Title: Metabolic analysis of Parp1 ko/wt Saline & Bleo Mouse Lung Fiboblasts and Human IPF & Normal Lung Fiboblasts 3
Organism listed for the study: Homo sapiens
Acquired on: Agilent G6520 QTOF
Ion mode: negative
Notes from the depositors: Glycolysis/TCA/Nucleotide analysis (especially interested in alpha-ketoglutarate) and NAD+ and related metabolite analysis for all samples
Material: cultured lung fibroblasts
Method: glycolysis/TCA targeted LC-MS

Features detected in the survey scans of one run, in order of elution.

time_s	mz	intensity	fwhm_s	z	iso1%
182	305.246	8.0e2	23	-	-
182	209.071	6.6e2	6	-	-
182	935.965	6.4e2	25	-	-
182	685.600	6.1e2	22	-	-
182	699.621	5.9e2	45	-	-
183	833.529	8.2e2	11	-	-
183	419.120	5.6e2	22	-	-
184	809.525	5.9e2	16	-	-
185	176.986	8.1e2	6	-	-
185	233.151	6.5e2	6	-	-
186	805.501	1.4e3	16	-	-
186	800.540	6.8e2	10	-	-
186	371.098	6.5e2	10	-	-
186	1036.071	6.2e2	43	-	-
186	481.966	5.6e2	19	-	-
187	807.512	8.1e2	20	1	71
187	1034.985	7.5e2	35	-	-
188	218.034	9.7e2	6	-	-
188	796.024	9.6e2	26	-	-
188	477.291	8.1e2	15	-	-
188	787.457	7.2e2	9	-	-
189	271.089	9.3e2	14	-	-
189	789.474	8.7e2	13	-	-
189	848.551	8.3e2	18	-	-
189	225.080	5.9e2	12	-	-
190	741.477	9.5e2	5	-	-
190	806.506	8.0e2	12	-	-
191	490.283	9.5e2	12	-	-
191	781.504	8.4e2	16	-	-
191	177.041	7.6e2	30	-	-
191	716.519	6.5e2	25	-	-
193	526.291	1.4e3	15	-	-
193	244.065	9.5e2	23	-	-
193	299.000	8.3e2	18	-	-
193	303.074	7.2e2	9	-	-
193	717.478	6.6e2	6	-	-
194	528.308	1.0e3	14	-	-
195	800.549	6.0e2	21	-	-
196	395.245	1.0e3	13	-	-
196	137.035	6.6e2	17	-	-
197	351.221	1.5e3	11	-	-
197	1008.004	1.2e3	27	-	-
197	311.169	8.1e2	36	-	-
197	422.413	7.5e2	15	-	-
198	351.218	1.5e3	14	-	-
198	665.297	5.6e2	8	-	-
199	439.281	7.3e2	18	-	-
200	174.990	9.2e2	30	-	-
200	135.045	8.8e2	18	-	-
200	498.259	7.8e2	10	-	-
200	249.974	6.1e2	54	-	-
200	1006.981	5.7e2	13	-	-
201	347.008	1.0e3	46	-	-
201	425.250	1.0e3	14	-	-
201	308.195	7.6e2	14	-	-
201	1080.010	5.9e2	63	-	-
202	466.300	1.2e3	7	-	-
202	796.019	1.0e3	29	-	-
202	476.280	9.0e2	19	-	-
202	269.244	7.7e2	11	-	-
202	305.246	7.1e2	18	-	-
203	218.034	1.1e3	10	-	-
203	768.529	9.6e2	8	-	-
204	464.297	1.0e3	10	-	-
204	280.042	8.0e2	46	-	-
204	760.518	7.3e2	25	-	-
204	438.292	7.2e2	20	-	-
206	831.495	8.4e2	9	1	39
206	411.241	8.1e2	17	-	-
207	367.215	1.4e3	17	-	-
207	794.519	9.4e2	16	-	-
207	223.020	7.4e2	15	-	-
207	266.093	6.8e2	6	-	-
207	377.240	5.8e2	12	-	-
208	280.979	5.7e2	7	-	-
209	435.206	9.9e2	17	-	-
209	805.478	8.0e2	26	-	-
209	684.600	7.0e2	11	-	-
210	441.252	8.2e2	13	-	-
211	397.224	1.5e3	15	-	-
211	417.209	8.2e2	19	-	-
212	693.471	6.2e2	21	-	-
213	130.085	6.8e2	21	-	-
213	209.067	6.0e2	15	-	-
213	395.387	5.6e2	19	-	-
214	180.999	6.9e2	5	-	-
214	251.142	6.7e2	9	-	-
214	760.523	6.7e2	22	-	-
215	349.205	1.4e3	16	-	-
215	298.999	9.8e2	17	-	-
215	340.987	6.8e2	7	-	-
216	381.372	1.5e3	19	1	35
216	161.044	1.4e3	32	-	-
216	437.217	1.2e3	10	-	-
217	509.215	1.2e3	14	-	-
217	283.065	1.1e3	12	-	-
218	785.978	7.2e2	8	-	-
219	183.009	1.4e3	21	-	-
219	1008.003	1.1e3	25	1	33
219	387.015	8.2e2	8	-	-
219	357.930	8.2e2	68	-	-
219	569.253	7.9e2	15	1	49
219	321.202	6.7e2	9	-	-
219	181.004	6.7e2	16	-	-
219	840.004	6.4e2	32	-	-
219	1006.974	6.2e2	14	-	-
219	935.963	6.2e2	12	-	-
219	380.988	6.0e2	12	-	-
219	305.239	6.0e2	6	-	-
219	197.059	5.7e2	10	-	-
220	365.339	1.5e3	14	-	-
220	223.018	7.7e2	10	-	-
221	437.224	9.8e2	11	-	-
221	130.059	6.5e2	5	-	-
221	436.281	6.0e2	13	-	-
221	737.536	5.7e2	18	-	-
222	271.087	8.1e2	26	-	-
222	723.514	6.7e2	18	-	-
223	177.041	7.6e2	20	-	-
223	242.175	7.2e2	33	-	-
223	481.968	7.0e2	7	-	-
225	136.891	8.2e2	43	-	-
226	968.994	8.3e2	37	-	-
226	112.985	5.7e2	20	-	-
226	467.302	1.1e3	18	-	-
226	116.073	6.1e2	20	-	-
226	818.583	6.0e2	9	-	-
227	555.234	8.2e2	14	-	-
227	263.126	8.0e2	7	-	-
227	142.022	7.8e2	9	-	-
227	150.932	7.7e2	29	-	-
227	796.535	6.5e2	17	-	-
227	858.978	5.7e2	24	-	-
228	85.029	1.3e3	78	-	-
228	299.155	8.8e2	9	-	-
228	768.541	7.1e2	33	-	-
228	759.521	5.9e2	22	-	-
228	217.163	5.7e2	19	-	-
229	325.309	1.4e3	20	-	-
229	183.007	1.3e3	13	-	-
229	337.310	1.2e3	23	-	-
229	1080.007	5.6e2	13	-	-
230	251.131	8.7e2	16	-	-
231	843.523	8.0e2	16	1	70
231	500.277	7.9e2	20	-	-
231	397.330	7.1e2	17	-	-
231	225.080	6.4e2	14	-	-
232	199.169	8.2e2	15	-	-
232	152.931	7.4e2	45	-	-
232	365.138	5.7e2	14	-	-
233	366.111	1.0e3	10	-	-
233	286.101	6.6e2	25	-	-
234	369.120	1.5e3	21	-	-
234	219.041	1.1e3	45	-	-
234	135.047	8.7e2	32	-	-
234	307.156	8.0e2	9	-	-
234	201.035	6.5e2	31	-	-
234	684.603	6.5e2	27	-	-
235	95.013	8.7e2	24	-	-
235	377.085	8.3e2	38	-	-
235	356.267	7.9e2	21	-	-
235	177.038	6.9e2	6	-	-
235	360.297	6.8e2	12	-	-
236	305.018	9.9e2	8	-	-
236	299.149	8.4e2	11	-	-
236	481.962	6.2e2	19	-	-
237	761.535	1.2e3	14	-	-
237	307.166	7.1e2	8	-	-
237	92.927	5.7e2	29	-	-
237	266.153	5.7e2	7	-	-
238	323.175	1.1e3	17	-	-
238	312.297	1.0e3	10	-	-
238	335.293	8.6e2	17	-	-
238	368.114	8.2e2	15	-	-
238	369.298	7.1e2	6	-	-
238	211.068	6.7e2	12	-	-
239	419.114	9.2e2	38	-	-
239	187.095	6.1e2	19	-	-
239	383.309	5.7e2	10	-	-
240	511.328	6.2e2	24	-	-
240	423.229	5.8e2	10	-	-
240	417.069	5.8e2	32	-	-
241	994.026	7.9e2	161	-	-
241	271.084	6.3e2	26	-	-
241	1034.984	6.3e2	11	-	-
241	380.987	5.6e2	22	-	-
242	309.169	8.4e2	17	-	-
243	131.034	1.1e3	30	-	-
243	347.009	9.4e2	59	-	-
243	388.823	6.2e2	16	-	-
244	309.165	6.7e2	16	-	-
245	355.268	1.4e3	13	-	-
245	367.227	1.2e3	16	-	-
245	828.987	8.1e2	52	-	-
245	117.015	5.6e2	12	-	-
246	367.233	1.1e3	16	-	-
247	199.167	8.6e2	9	-	-
247	761.533	7.6e2	10	-	-
247	387.013	6.6e2	18	-	-
247	364.210	6.2e2	24	-	-
248	279.157	9.0e2	12	-	-
248	154.946	6.4e2	22	-	-
249	333.273	1.2e3	7	-	-
249	1008.001	1.1e3	25	-	-
249	259.098	8.7e2	9	-	-
249	158.080	7.1e2	9	-	-
249	469.938	6.2e2	12	-	-
250	485.309	1.1e3	16	1	41
250	912.561	7.4e2	9	-	-
250	229.083	7.0e2	22	-	-
251	312.164	1.2e3	11	-	-
252	910.551	7.4e2	27	-	-
252	943.508	6.6e2	10	-	-
253	377.238	8.5e2	15	-	-
254	867.532	1.5e3	29	1	60
254	465.320	8.4e2	19	-	-
254	340.991	7.6e2	48	-	-
254	87.007	5.9e2	8	-	-
255	909.549	1.3e3	27	-	-
255	187.096	1.0e3	36	-	-
255	422.230	8.2e2	18	-	-
255	281.142	5.7e2	14	-	-
255	709.946	5.6e2	8	-	-
256	176.988	9.9e2	37	-	-
256	943.505	7.3e2	49	1	59
256	299.002	7.2e2	17	-	-
256	199.171	6.8e2	18	-	-
257	913.577	8.9e2	34	1	56
257	250.145	5.7e2	10	-	-
258	340.211	1.6e3	26	-	-
258	481.285	1.1e3	17	1	44
258	377.235	1.1e3	30	-	-
258	283.108	1.0e3	15	-	-
259	132.091	1.3e3	24	-	-
259	462.312	7.1e2	24	-	-
259	177.041	7.0e2	28	-	-
260	337.197	1.2e3	13	-	-
260	459.292	1.0e3	15	-	-
260	342.208	6.6e2	12	-	-
260	469.947	6.3e2	15	-	-
260	122.028	5.8e2	6	-	-
261	131.035	1.2e3	24	-	-
261	897.563	7.9e2	26	-	-
261	176.989	6.9e2	11	-	-
261	356.173	6.9e2	26	-	-
262	95.014	8.9e2	35	-	-
262	593.977	7.4e2	67	-	-
262	709.940	6.7e2	59	-	-
262	195.064	6.0e2	13	-	-
263	881.518	1.5e3	28	1	58
263	843.534	1.2e3	37	-	-
263	1008.014	9.5e2	10	-	-
263	357.931	9.4e2	49	-	-
263	593.981	6.2e2	15	-	-
263	345.240	5.6e2	12	-	-
264	884.006	9.0e2	103	-	-
264	342.158	8.8e2	10	-	-
264	230.992	7.4e2	19	-	-
264	968.995	7.2e2	18	-	-
265	715.970	1.3e3	70	-	-
265	319.231	9.0e2	8	-	-
265	873.558	8.2e2	41	1	38
265	935.965	7.5e2	15	-	-
265	188.043	7.2e2	6	-	-
266	299.132	1.1e3	22	-	-
266	225.077	7.0e2	18	-	-
266	209.079	6.5e2	8	-	-
266	283.159	6.1e2	6	-	-
266	179.177	6.0e2	51	-	-
267	259.099	8.7e2	12	-	-
267	90.027	6.7e2	14	-	-
267	279.384	6.2e2	9	-	-
268	268.235	1.4e3	26	-	-
268	150.933	1.0e3	30	-	-
268	278.220	9.8e2	25	-	-
268	199.166	8.0e2	15	-	-
268	959.472	6.9e2	14	-	-
268	315.213	6.0e2	8	-	-
269	855.508	1.2e3	29	-	-
269	1176.233	1.1e3	32	-	-
269	174.992	9.3e2	39	-	-
269	889.567	9.1e2	32	-	-
269	223.020	8.3e2	37	-	-
269	317.221	7.5e2	8	-	-
269	363.214	5.7e2	7	-	-
270	212.089	1.4e3	45	-	-
270	861.547	1.3e3	41	-	-
270	305.018	1.2e3	34	-	-
270	312.162	1.1e3	7	-	-
270	481.297	1.1e3	8	-	-
270	860.536	9.3e2	30	-	-
270	796.017	8.3e2	24	-	-
270	380.992	5.9e2	10	-	-
271	833.517	1.1e3	36	-	-
271	271.088	5.8e2	5	-	-
271	149.043	5.6e2	20	-	-
272	330.251	8.7e2	16	-	-
272	433.287	7.7e2	8	-	-
272	347.256	5.7e2	20	-	-
272	1006.987	5.6e2	18	-	-
273	241.072	1.3e3	10	-	-
273	856.512	6.1e2	30	-	-
274	433.278	1.0e3	14	-	-
274	249.031	9.1e2	12	-	-
274	295.174	7.6e2	4	-	-
274	835.531	7.5e2	38	-	-
274	834.524	5.8e2	18	-	-
275	183.006	8.7e2	45	-	-
275	352.220	7.3e2	16	-	-
275	844.539	6.7e2	33	-	-
275	380.985	5.9e2	6	-	-
276	151.054	8.8e2	16	-	-
277	249.035	1.1e3	11	-	-
277	259.101	6.2e2	10	-	-
279	367.105	1.6e3	37	-	-
279	294.181	1.3e3	25	-	-
279	356.172	9.1e2	10	-	-
279	330.246	7.6e2	12	-	-
279	862.549	7.0e2	33	-	-
279	236.094	6.4e2	8	-	-
279	340.995	5.6e2	13	-	-
280	157.038	1.2e3	9	-	-
280	153.029	1.0e3	8	-	-
280	247.171	9.9e2	8	-	-
280	999.016	9.6e2	83	-	-
280	298.996	9.4e2	21	-	-
280	757.979	6.9e2	15	-	-
280	345.242	6.5e2	16	-	-
280	189.007	6.0e2	19	-	-
280	684.602	5.6e2	59	-	-
281	239.201	1.3e3	16	-	-
281	132.092	1.2e3	29	-	-
281	250.185	9.4e2	25	-	-
281	897.019	8.7e2	24	-	-
281	298.245	7.8e2	22	-	-
281	968.994	7.5e2	33	-	-
281	469.941	5.7e2	33	-	-
282	559.300	1.2e3	31	-	-
282	225.180	9.2e2	5	-	-
282	240.079	8.6e2	27	-	-
282	177.038	7.8e2	31	-	-
283	240.132	6.4e2	11	-	-
284	211.065	6.9e2	18	-	-
284	285.264	6.4e2	14	-	-
284	982.409	5.7e2	6	-	-
285	533.285	1.2e3	32	-	-
285	241.070	9.6e2	9	-	-
285	349.202	8.3e2	14	-	-
285	302.216	6.7e2	17	-	-
286	796.020	1.1e3	60	-	-
286	345.007	6.0e2	6	-	-
287	447.132	1.1e3	28	1	29
287	221.045	9.4e2	6	-	-
287	1046.011	8.5e2	6	-	-
287	125.022	6.5e2	48	-	-
287	209.074	6.4e2	19	-	-
288	239.197	1.3e3	10	-	-
288	342.157	1.2e3	24	-	-
288	263.057	6.5e2	11	-	-
288	513.227	6.2e2	45	-	-
289	235.178	1.1e3	52	-	-
289	558.290	1.1e3	32	-	-
289	188.038	6.6e2	14	-	-
290	195.138	1.3e3	27	-	-
290	323.187	6.3e2	9	-	-
290	152.037	5.9e2	17	-	-
291	356.116	7.6e2	15	-	-
292	172.987	1.4e3	16	-	-
292	780.021	1.4e3	14	-	-
292	433.327	8.1e2	14	-	-
292	379.080	7.0e2	15	-	-
292	294.073	6.7e2	13	-	-
292	123.045	5.9e2	6	-	-
293	181.001	6.6e2	8	-	-
293	335.226	5.7e2	14	-	-
293	366.110	5.7e2	12	-	-
294	152.929	8.1e2	8	-	-
294	259.096	6.1e2	14	-	-
295	154.944	8.3e2	18	-	-
296	275.055	7.1e2	15	-	-
296	421.114	5.8e2	15	-	-
297	897.026	6.6e2	11	-	-
298	529.257	1.1e3	29	-	-
298	316.113	8.7e2	26	-	-
298	263.055	6.2e2	7	-	-
299	225.077	7.3e2	23	-	-
299	355.052	5.9e2	16	-	-
300	235.180	9.9e2	11	-	-
300	92.928	6.9e2	27	-	-
301	340.993	6.3e2	6	-	-
301	469.941	6.1e2	24	-	-
301	201.040	5.8e2	7	-	-
301	1005.011	5.7e2	24	-	-
302	235.178	1.0e3	28	-	-
302	212.086	8.8e2	9	-	-
302	215.162	6.8e2	11	-	-
303	508.273	7.5e2	33	-	-
304	150.052	1.3e3	23	-	-
304	214.190	8.8e2	15	-	-
304	335.230	6.5e2	16	-	-
